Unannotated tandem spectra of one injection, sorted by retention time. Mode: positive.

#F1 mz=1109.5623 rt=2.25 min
mz,intensity
86.0967,111
126.0553,35
183.1502,96
195.1137,35
199.1072,36
211.1444,53
217.1187,352
223.1571,47
229.1556,162
296.1600,65
314.1344,52
314.1706,999
341.1849,31
391.2333,33
427.2556,150
521.7505,31
617.3377,58
635.3357,55

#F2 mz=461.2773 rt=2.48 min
mz,intensity
110.0694,31
138.0506,50
154.0840,50
169.1335,9
223.1560,23
233.1262,37
246.1217,15
251.1353,165
318.1791,8
318.2150,78
328.1999,10
346.1734,11
346.2108,28
348.1900,53
364.1858,21
364.2216,360
433.2819,13
461.2761,999

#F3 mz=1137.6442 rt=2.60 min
mz,intensity
86.0966,34
127.0866,22
138.0530,21
155.0816,126
201.1232,20
256.1293,22
284.1241,165
285.1270,58
336.1896,98
369.2136,23
397.2099,40
398.2128,23
433.2429,267
580.3116,999

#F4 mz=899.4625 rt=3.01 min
mz,intensity
86.0969,69
92.1136,52
142.0414,57
254.7390,58
404.1563,259
503.2202,75
551.4581,55
855.4392,999
899.4622,888

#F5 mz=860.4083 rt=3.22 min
mz,intensity
134.0717,64
148.0609,42
183.0760,50
183.1489,56
197.1284,43
199.1081,50
209.0927,290
227.1029,55
229.1551,999
264.1340,163
292.1318,57
310.1408,46
340.1343,44
360.1954,132
439.1830,46
457.1928,78
483.2101,167
614.2527,49

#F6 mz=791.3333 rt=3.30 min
mz,intensity
156.9326,59
160.0346,441
175.8455,61
176.1360,56
229.1554,89
247.7626,52
305.0894,78
373.6863,78
420.1498,80
481.4765,71
626.2978,114
791.3331,999

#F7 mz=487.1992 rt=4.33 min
mz,intensity
169.0175,169
187.0279,818
205.0385,210
207.0693,304
210.0431,27
213.0430,103
225.0802,708
233.0856,65
243.0907,59
251.0953,82
301.1104,466
303.1267,27
319.1217,945
337.1329,172
342.1389,65
345.1378,999
363.1486,226
397.1680,152

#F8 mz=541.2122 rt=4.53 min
mz,intensity
174.9917,519
187.0279,585
193.0019,559
205.0387,257
207.0698,338
225.0798,999
243.0895,84
247.0641,561
265.0748,232
301.1110,382
319.1212,923
337.1319,183
345.1378,907
363.1488,168
379.1572,101
397.1679,344
423.1876,218
497.1883,408

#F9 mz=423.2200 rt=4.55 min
mz,intensity
92.0521,11
109.1011,21
177.9105,11
192.1998,10
195.0994,111
229.1438,43
251.1254,145
259.0942,116
305.2818,12
423.2232,999

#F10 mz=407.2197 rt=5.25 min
mz,intensity
97.0476,6
114.1196,7
146.0304,5
166.1904,6
213.0889,29
217.1201,29
291.2362,6
307.8704,6
324.7107,8
343.1587,12
363.1939,137
365.1373,24
366.1396,212
407.2201,999

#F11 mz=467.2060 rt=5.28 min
mz,intensity
97.0050,140
159.0209,107
197.0575,99
198.9653,301
231.8120,72
311.0873,226
352.9608,82
355.0816,157
467.2073,999

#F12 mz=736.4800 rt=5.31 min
mz,intensity
111.0009,21
124.9378,136
167.9797,293
176.9922,46
185.9902,124
203.9272,18
206.1578,20
287.1953,24
315.2272,42
331.7512,20
401.2071,177
423.1879,45
429.2375,46
466.2301,30
736.4865,999

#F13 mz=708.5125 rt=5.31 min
mz,intensity
91.9313,33
195.7903,34
205.8574,33
208.8486,42
237.8869,37
252.8714,41
290.0224,37
327.0786,157
383.1413,305
439.2043,574
459.0435,39
495.2664,999
526.2744,35
551.3279,444
567.5215,77
607.3918,444
658.6084,39
663.4513,369

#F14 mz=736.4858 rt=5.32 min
mz,intensity
81.8704,20
103.0974,22
124.9373,185
135.8263,23
167.9800,384
176.9921,41
185.9906,111
227.9508,21
239.8764,23
315.2275,41
333.2357,31
401.2071,140
423.1914,97
451.2253,36
466.2312,161
572.7447,31
693.4359,31
736.4874,999

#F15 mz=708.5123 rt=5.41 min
mz,intensity
327.0770,115
383.1405,237
439.2033,535
495.2664,999
551.3294,500
553.5111,26
567.5253,66
607.3919,492
663.4540,432

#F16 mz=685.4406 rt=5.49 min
mz,intensity
86.0965,383
183.1134,31
199.1806,258
201.1233,127
213.1600,19
215.1031,30
227.1756,235
229.1185,72
245.1859,30
267.2418,23
296.1974,19
328.1868,60
342.2020,44
395.2679,29
441.2712,82
459.2834,19
554.3568,21
685.4376,999

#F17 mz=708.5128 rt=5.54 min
mz,intensity
327.0779,113
383.1411,307
439.2036,559
495.2662,999
551.3285,546
567.5279,40
607.3920,587
663.4547,462

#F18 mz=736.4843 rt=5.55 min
mz,intensity
124.9376,118
142.9481,10
167.9798,304
176.9926,41
185.9902,114
226.0230,11
287.1952,39
315.2278,67
401.2065,142
423.1868,88
429.2394,56
451.2188,35
459.5152,10
466.2290,97
494.2629,19
598.6792,10
693.4434,50
736.4870,999

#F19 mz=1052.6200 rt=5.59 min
mz,intensity
86.0967,34
176.0664,26
286.1152,121
289.1487,159
343.1614,26
365.2520,132
369.1394,134
375.2406,25
387.2344,29
453.2466,35
476.2863,70
498.2678,77
670.4563,78
710.4467,107
729.4100,25
1016.6038,20
1034.6195,109
1052.6250,999

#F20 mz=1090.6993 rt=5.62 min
mz,intensity
91.9303,24
96.9857,16
172.9349,15
281.1851,79
320.2316,86
365.2516,23
375.2731,23
391.2682,293
392.2426,21
431.1300,17
463.2534,143
627.6042,17
634.3207,19
721.4465,274
760.5259,67
832.5087,143
1090.6998,999

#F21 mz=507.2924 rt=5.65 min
mz,intensity
91.0961,44
106.0046,59
161.0604,87
179.0702,231
197.0809,667
234.0361,61
253.1451,72
275.9977,51
324.2447,66
335.1513,68
447.2731,221
507.2886,999

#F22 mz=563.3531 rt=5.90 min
mz,intensity
151.0749,52
162.1545,36
179.0704,205
197.0809,460
239.0921,174
391.2115,50
404.0688,46
451.2296,47
503.3327,418
563.3479,999

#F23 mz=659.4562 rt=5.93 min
mz,intensity
116.0186,16
149.9279,15
201.1271,17
223.1443,120
269.1508,175
274.1456,20
306.9444,17
331.2011,25
335.2691,37
353.2074,125
381.2761,71
443.3264,30
465.3315,128
487.3145,40
537.8356,18
577.4581,130
599.4391,414
659.4566,999

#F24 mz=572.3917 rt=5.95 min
mz,intensity
175.1124,19
202.1228,64
220.1336,15
230.1183,9
248.1281,101
266.1385,97
288.1216,36
317.1715,9
348.1421,24
400.2462,77
460.2675,94
512.3713,81
531.2617,385
572.3926,999

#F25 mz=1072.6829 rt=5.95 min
mz,intensity
255.7138,42
314.9626,43
320.2300,86
364.0517,48
391.2684,247
395.9067,44
481.2635,189
594.3436,53
597.5746,55
1072.6819,999

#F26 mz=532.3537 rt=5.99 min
mz,intensity
151.0378,43
190.0048,38
239.0880,41
263.0470,177
298.2834,44
319.1098,508
375.1726,999
431.2356,484
487.3005,339
491.3395,44
532.3536,267

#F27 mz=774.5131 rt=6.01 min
mz,intensity
195.0029,73
214.1595,15
242.1532,89
243.1374,21
260.1637,74
261.1490,14
270.1480,87
288.1591,106
306.1696,56
316.1552,56
334.1632,81
352.1762,20
430.2219,20
542.3469,58
602.3687,42
654.4645,37
714.4927,149
774.5135,999

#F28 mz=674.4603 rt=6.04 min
mz,intensity
205.0390,34
208.1335,146
248.1270,53
250.1444,274
293.1723,320
294.1324,380
312.1412,115
335.2204,160
391.2845,35
421.2563,219
477.3159,41
508.5850,39
562.3296,42
674.4603,999

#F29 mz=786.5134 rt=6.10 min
mz,intensity
91.9253,30
145.0645,36
227.1396,27
254.1549,108
255.1380,36
272.1651,104
282.1486,100
300.1591,195
318.1724,47
328.1546,35
346.1656,202
364.1770,57
541.7839,29
554.3456,66
614.3633,40
666.4628,43
726.4894,137
786.5139,999

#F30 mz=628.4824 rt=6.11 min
mz,intensity
106.0735,42
161.0601,47
179.0703,140
189.0545,66
207.0654,162
210.2265,29
225.0762,999
281.1396,164
299.1485,156
304.1538,75
322.1648,473
434.2881,55
574.3414,41

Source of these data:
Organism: Bacillus subtilis
Instrument: Q Exactive
Study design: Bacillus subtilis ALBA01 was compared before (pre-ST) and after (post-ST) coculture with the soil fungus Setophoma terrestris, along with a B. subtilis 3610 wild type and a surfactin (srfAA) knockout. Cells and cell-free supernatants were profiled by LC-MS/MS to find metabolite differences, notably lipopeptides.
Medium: LB
Project: Bacilus subtilis fungus interaction II
